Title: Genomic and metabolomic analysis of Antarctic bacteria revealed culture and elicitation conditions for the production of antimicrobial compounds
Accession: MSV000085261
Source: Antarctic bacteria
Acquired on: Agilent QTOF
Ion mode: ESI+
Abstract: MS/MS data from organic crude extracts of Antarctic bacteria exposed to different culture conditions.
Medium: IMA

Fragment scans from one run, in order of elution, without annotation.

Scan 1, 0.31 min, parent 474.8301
140.918 | 999; 84.960 | 696; 96.929 | 241; 158.920 | 95; 90.977 | 45

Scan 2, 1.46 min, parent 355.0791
55.039 | 999; 53.024 | 575; 83.025 | 217; 65.020 | 201; 78.019 | 161; 182.042 | 124; 156.007 | 112; 88.010 | 110; 68.030 | 100; 202.026 | 100; 130.033 | 98; 238.899 | 83; 201.035 | 81; 82.021 | 57; 111.013 | 43; 240.887 | 38; 207.937 | 38

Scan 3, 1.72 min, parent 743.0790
149.019 | 999; 109.096 | 638; 285.067 | 482; 184.095 | 471; 430.086 | 467; 417.027 | 449; 131.090 | 441; 140.061 | 439; 501.999 | 438; 207.055 | 398; 341.087 | 368; 277.054 | 358; 97.994 | 356; 476.284 | 342; 525.265 | 340; 313.055 | 317; 194.113 | 312; 118.089 | 306

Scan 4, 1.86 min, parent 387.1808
105.058 | 999; 77.030 | 615; 79.045 | 509; 103.042 | 240; 106.062 | 147; 51.017 | 81; 91.043 | 75; 104.046 | 72; 80.049 | 50; 53.033 | 44; 78.032 | 37; 147.072 | 35; 65.031 | 31

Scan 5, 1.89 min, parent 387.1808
105.057 | 999; 79.044 | 570; 77.029 | 510; 103.042 | 248; 106.060 | 107; 91.043 | 100; 80.048 | 69; 53.033 | 51; 51.016 | 32; 78.032 | 31; 65.031 | 29; 104.047 | 27; 93.045 | 23; 73.019 | 23

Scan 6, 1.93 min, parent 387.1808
105.058 | 999; 77.030 | 512; 79.045 | 402; 103.043 | 232; 106.061 | 72; 91.042 | 57; 80.048 | 42; 93.059 | 33; 65.031 | 32; 53.032 | 24; 51.017 | 21

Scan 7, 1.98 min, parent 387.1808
105.058 | 999; 79.046 | 489; 77.030 | 475; 103.042 | 224; 106.060 | 101; 65.032 | 57; 78.035 | 48; 91.043 | 45; 92.047 | 35; 51.017 | 31; 93.060 | 25

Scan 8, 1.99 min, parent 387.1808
105.058 | 999; 77.030 | 630; 79.045 | 624; 103.043 | 291; 51.018 | 93; 106.058 | 88; 91.044 | 42; 53.032 | 41; 78.034 | 35; 86.021 | 26

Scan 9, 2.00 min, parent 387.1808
105.089 | 999; 77.053 | 469; 79.068 | 406; 103.073 | 111; 106.092 | 79; 91.070 | 58; 78.057 | 49; 51.031 | 33; 119.068 | 25

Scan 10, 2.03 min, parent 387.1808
105.058 | 999; 77.030 | 575; 79.046 | 522; 103.043 | 272; 106.061 | 143; 91.045 | 102; 63.012 | 27; 60.012 | 22; 109.050 | 21; 78.034 | 21

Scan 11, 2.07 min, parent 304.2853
56.043 | 999; 88.066 | 685; 57.064 | 523; 77.029 | 221; 57.045 | 204; 74.051 | 168; 58.057 | 146; 189.035 | 143; 91.040 | 100; 202.041 | 80; 67.048 | 72; 60.034 | 69; 131.029 | 64; 176.051 | 56; 245.081 | 53; 55.049 | 38; 76.022 | 35; 90.069 | 29

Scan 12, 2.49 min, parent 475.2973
57.080 | 999; 77.052 | 452; 91.070 | 142; 251.089 | 135; 153.096 | 127; 105.088 | 88; 55.064 | 64; 147.143 | 61; 95.065 | 55; 175.049 | 51; 78.057 | 39; 233.071 | 34; 86.109 | 25; 215.063 | 23

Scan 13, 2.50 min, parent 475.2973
57.079 | 999; 77.052 | 621; 251.087 | 158; 91.069 | 143; 95.066 | 134; 175.045 | 131; 105.086 | 84; 58.085 | 76; 152.087 | 62; 55.062 | 62; 103.071 | 59; 153.095 | 53; 104.076 | 37; 289.144 | 36; 147.139 | 33; 235.165 | 31; 252.096 | 29; 313.219 | 29

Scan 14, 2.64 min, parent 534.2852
105.058 | 999; 79.045 | 173; 77.030 | 169; 69.025 | 145; 93.061 | 131; 83.039 | 114; 57.027 | 105; 119.034 | 95; 85.019 | 65; 106.058 | 64; 55.048 | 61; 121.052 | 56; 55.011 | 49; 91.041 | 40; 117.061 | 32; 85.091 | 30; 81.022 | 29; 159.074 | 28

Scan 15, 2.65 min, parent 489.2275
105.059 | 999; 79.046 | 186; 77.030 | 111; 91.043 | 89; 103.042 | 85; 119.037 | 57; 106.061 | 53; 69.025 | 27

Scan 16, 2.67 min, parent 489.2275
105.070 | 999; 79.054 | 171; 77.038 | 103; 91.054 | 91; 106.073 | 90; 103.052 | 56; 119.048 | 42; 71.083 | 31; 57.034 | 28; 120.054 | 26; 68.057 | 21; 241.068 | 20; 92.055 | 20

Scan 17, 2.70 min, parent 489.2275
105.069 | 999; 79.055 | 166; 77.038 | 113; 106.073 | 98; 119.048 | 72; 91.054 | 66; 103.055 | 31

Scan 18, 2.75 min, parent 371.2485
339.184 | 999; 340.187 | 235; 157.087 | 128; 184.111 | 112; 325.164 | 75; 341.191 | 55; 182.098 | 52; 337.167 | 38; 324.155 | 36; 158.093 | 34; 355.209 | 34; 183.099 | 32; 115.054 | 29; 185.118 | 22; 198.126 | 21
